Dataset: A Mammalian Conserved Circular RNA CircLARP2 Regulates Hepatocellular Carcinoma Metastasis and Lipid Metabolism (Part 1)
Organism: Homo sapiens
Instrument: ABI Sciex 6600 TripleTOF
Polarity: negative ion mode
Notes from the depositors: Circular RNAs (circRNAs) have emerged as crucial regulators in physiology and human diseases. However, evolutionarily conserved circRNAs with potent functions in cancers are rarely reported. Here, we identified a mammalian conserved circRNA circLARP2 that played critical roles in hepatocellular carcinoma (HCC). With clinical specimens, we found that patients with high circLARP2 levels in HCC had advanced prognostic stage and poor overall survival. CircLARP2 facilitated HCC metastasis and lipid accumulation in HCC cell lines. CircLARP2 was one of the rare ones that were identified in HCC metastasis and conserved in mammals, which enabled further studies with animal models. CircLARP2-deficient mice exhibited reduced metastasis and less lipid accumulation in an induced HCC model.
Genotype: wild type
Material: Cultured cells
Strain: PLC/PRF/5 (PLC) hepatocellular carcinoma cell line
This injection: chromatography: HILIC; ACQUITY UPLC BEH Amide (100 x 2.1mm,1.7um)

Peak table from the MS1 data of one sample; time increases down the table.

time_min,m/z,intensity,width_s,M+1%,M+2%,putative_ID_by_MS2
3.26,909.550,1.9e4,4,50,-,
3.26,911.563,1.5e4,4,53,-,
3.27,885.548,5.2e5,3,43,-,
3.27,883.531,2.9e5,3,43,-,
3.28,871.538,1.6e4,3,49,-,
3.28,873.556,1.6e4,3,48,43,
3.28,881.519,1.3e4,3,52,-,
3.29,857.516,7.1e4,3,41,-,
3.29,859.534,6.7e4,4,38,-,
3.31,861.547,2.1e5,3,38,10,
3.35,833.514,6.6e4,3,53,-,
3.35,835.529,3.7e4,4,40,-,
3.35,398.263,2.6e4,5,19,-,C20H36N3O5-
3.36,202.108,9.4e4,4,-,-,
3.36,206.082,1.6e4,4,12,-,C11H12NO3-
3.36,760.513,9.9e3,11,40,12,
3.38,275.103,4.9e4,4,14,-,
3.48,245.093,3.8e5,4,11,1,N-Acetyltryptophan; C13H14N2O3 [M-H]-
3.48,203.084,1.3e4,4,14,-,
3.49,203.081,1.7e4,4,11,-,
3.49,411.107,1.1e4,5,19,38,
3.50,489.235,1.1e4,5,-,-,
3.55,220.064,5.6e4,4,7,-,
3.57,267.072,1.7e5,11,8,1,
3.58,172.097,1.2e4,4,13,-,
3.64,163.040,2.5e4,6,11,-,
3.64,359.076,1.1e4,3,14,-,
3.66,371.094,3.7e5,4,15,2,
3.66,181.050,2.8e5,4,8,1,
3.66,370.096,5.8e4,4,-,-,
3.66,135.046,2.3e4,4,9,-,
3.66,405.062,1.7e4,4,25,-,
3.67,188.093,1.7e4,4,-,-,
3.70,564.251,3.5e4,2,28,8,
3.71,190.054,2.9e4,4,-,-,
3.74,252.087,6.6e5,4,10,-,
3.74,330.149,1.7e5,4,13,-,
3.74,296.160,1.1e4,4,13,-,
3.75,222.076,9.5e5,3,11,-,
3.75,208.066,1.0e5,3,9,-,C7H14NO4S-
3.75,178.087,2.3e4,4,14,-,
3.75,203.049,1.7e4,4,12,-,C7H11N2O3S-
3.75,169.062,1.5e4,5,-,-,
3.75,166.018,1.4e4,3,-,-,
3.76,241.121,4.1e4,3,13,-,
3.77,185.055,1.3e4,3,-,-,
3.77,198.955,1.1e4,3,-,-,
3.77,229.120,1.1e4,5,18,-,C10H17N2O4-
3.79,218.103,8.3e4,3,7,1,
3.79,247.075,1.5e4,5,-,-,
3.79,259.129,1.5e4,6,-,-,C11H19N2O5-
3.79,61.989,1.2e4,18,-,-,
3.79,162.839,1.1e4,8,10,42,
3.80,134.894,4.3e4,5,-,-,
3.80,136.892,1.3e4,5,-,-,
3.81,197.807,1.9e4,16,-,-,
3.84,89.024,6.2e5,5,2,1,
3.84,187.042,5.2e5,7,5,-,
3.84,186.045,1.0e5,6,-,-,
3.86,189.034,1.4e5,5,7,5,
3.86,155.046,8.3e4,5,6,-,
3.86,143.046,1.6e4,5,7,2,
3.87,401.055,2.9e4,3,-,-,
3.87,160.062,1.9e4,5,7,-,
3.89,111.020,1.0e4,5,6,-,
3.91,524.298,1.3e4,5,24,-,LPS 18:0; C24H48NO9P [M-H]-
3.93,249.078,4.1e4,4,10,2,
3.93,522.283,1.7e4,5,24,-,LPS 18:1; C24H46NO9P [M-H]-
3.93,248.082,1.1e4,4,-,-,
3.94,195.811,1.4e4,16,-,-,
3.94,160.842,1.2e4,9,-,-,
3.98,233.060,2.2e4,4,10,-,C8H13N2O4S-
3.98,621.305,1.6e4,4,28,-,
3.98,623.318,1.2e4,4,27,-,C29H52O12P-
3.98,199.072,1.1e4,4,-,-,
4.01,619.288,2.2e4,4,15,-,
4.02,599.317,1.4e5,4,24,4,
4.02,220.065,7.1e4,3,7,-,C8H14NO4S-
4.03,236.077,1.9e4,5,8,2,
4.04,597.304,6.5e4,4,25,-,
4.08,217.009,2.0e4,4,-,-,
4.10,310.113,3.3e4,6,13,-,
4.11,292.058,6.3e4,4,10,7,
4.11,351.133,1.5e4,6,25,-,
4.11,179.056,1.0e4,12,-,-,
4.12,367.106,4.5e5,4,15,7,
4.14,164.071,9.1e5,6,8,1,C9H10NO2-
4.14,385.161,2.1e5,4,18,3,
4.14,147.045,1.0e5,5,10,1,
4.14,220.083,8.9e4,7,11,-,
4.15,203.082,2.1e5,5,12,-,C11H11N2O2-
4.15,406.117,7.1e4,4,23,9,
4.16,444.073,2.6e4,5,21,22,
4.16,424.173,9.8e3,5,31,-,
4.17,262.049,1.1e5,6,13,8,
4.17,301.059,2.7e4,6,19,9,
4.17,119.035,1.8e4,6,5,-,
4.17,140.035,1.7e4,4,-,-,C6H6NO3-
4.17,458.003,1.2e4,11,-,-,
4.18,241.039,4.9e4,5,16,8,
4.18,339.017,2.0e4,7,-,-,
4.19,333.122,3.1e5,3,13,6,
4.19,372.133,3.4e4,5,21,10,
4.20,529.079,1.2e4,3,26,25,
4.20,600.151,1.1e4,4,-,-,
4.21,351.173,4.6e4,5,-,-,
4.21,410.091,1.9e4,5,22,21,
4.21,190.070,1.7e4,5,10,-,
4.22,130.086,1.4e6,7,5,-,
4.22,299.138,5.3e5,5,11,6,
4.22,495.092,4.7e4,4,20,25,
4.22,566.162,2.6e4,4,27,-,
4.22,664.140,2.0e4,4,-,-,
4.22,397.117,1.9e4,3,-,-,
4.23,593.067,4.1e4,5,21,30,
4.23,691.046,2.3e4,5,24,40,
4.23,190.073,1.6e4,5,10,-,
4.23,789.028,1.4e4,6,32,57,
4.26,228.063,4.1e5,7,9,9,
4.26,424.017,1.1e5,7,14,20,
4.26,326.040,5.4e4,7,12,-,
4.26,789.017,1.3e4,8,35,63,
4.27,521.995,8.3e4,7,15,30,
4.27,619.972,4.2e4,5,15,41,
4.27,815.924,1.9e4,7,27,59,
4.28,717.949,3.5e4,6,25,46,
4.28,913.908,1.3e4,4,29,62,
4.30,156.990,1.3e6,7,3,5,
4.30,352.944,7.2e5,5,6,18,
4.30,254.968,2.7e5,6,6,13,
4.30,548.896,1.1e5,8,14,38,
4.30,452.919,8.6e4,5,11,10,
4.30,744.856,6.6e4,7,16,54,
4.30,650.873,1.1e4,5,-,-,
4.31,450.920,3.5e5,5,-,-,
4.31,548.900,1.3e5,6,12,33,
4.31,646.875,1.3e5,5,14,39,
4.31,842.832,3.6e4,5,20,63,
4.31,940.810,1.8e4,6,24,73,
4.37,495.095,2.1e4,5,-,-,
4.37,664.141,1.0e4,3,-,-,
4.38,566.162,2.5e4,3,-,-,
4.38,735.217,1.3e4,3,-,-,
4.39,299.138,7.9e5,4,9,6,
4.39,637.236,4.8e4,3,32,-,
4.39,333.122,3.9e4,5,19,12,
4.39,806.291,1.8e4,3,-,-,
4.40,283.163,6.8e4,5,21,2,
4.40,468.185,1.5e4,6,-,-,
4.41,130.086,1.8e6,7,5,1,
4.41,179.056,9.6e4,5,-,-,
4.41,258.073,1.2e4,4,-,-,
4.43,387.153,3.3e4,3,15,-,
4.44,351.178,3.3e5,6,15,3,
4.44,220.083,1.2e5,6,10,2,
4.44,119.035,2.2e4,6,-,-,
4.44,385.161,1.3e4,5,-,-,
4.44,89.024,1.3e4,8,4,-,
4.45,310.112,1.6e4,8,20,-,
4.45,385.165,1.4e4,5,-,-,
4.47,146.046,1.1e5,4,9,-,C5H8NO4-
4.47,367.134,4.2e4,4,19,-,
4.47,403.112,2.6e4,5,22,-,
4.49,408.134,1.8e4,6,-,-,
4.50,218.103,1.5e6,6,7,-,
4.50,475.169,2.7e4,5,22,13,
4.51,88.040,3.4e4,7,4,-,
4.51,459.194,1.8e4,4,-,-,C18H32N2NaO10-
4.51,348.111,1.1e4,7,14,4,
4.52,439.192,8.1e4,6,19,4,
4.52,449.160,2.8e4,8,-,-,
4.52,146.081,2.1e4,8,-,-,
4.52,357.108,1.0e4,8,-,-,
4.53,449.156,3.6e4,7,18,5,
4.53,199.037,2.3e4,7,9,-,
4.53,417.131,1.1e4,6,25,15,
4.54,437.211,2.1e4,6,27,-,C18H33N2O10-
4.54,417.124,1.4e4,4,-,-,
4.57,160.061,1.7e5,5,6,1,
4.57,370.138,1.9e4,7,-,-,
4.58,116.034,2.2e4,7,5,-,
4.59,335.051,2.7e4,7,13,18,
4.60,369.132,1.7e5,7,-,-,
4.60,256.059,1.6e5,13,7,25,
4.60,148.044,1.4e5,8,6,4,
4.63,319.076,1.4e4,7,14,-,
4.70,61.988,1.7e4,11,-,-,
4.71,128.035,2.0e5,7,5,-,
4.73,381.151,6.7e4,7,14,-,
4.74,359.088,1.6e5,6,-,-,
4.74,343.112,5.7e4,3,-,-,
4.74,331.095,4.0e4,3,-,-,
4.74,335.050,1.8e4,3,-,-,
4.74,179.057,1.3e4,4,-,-,
4.74,217.003,9.8e3,20,-,-,
4.75,347.068,1.2e5,2,10,-,
4.75,160.061,8.8e4,3,-,-,C6H10NO4-
4.75,329.110,2.1e4,3,-,-,
4.75,360.087,1.3e4,5,-,-,
4.75,242.063,1.1e4,3,-,-,
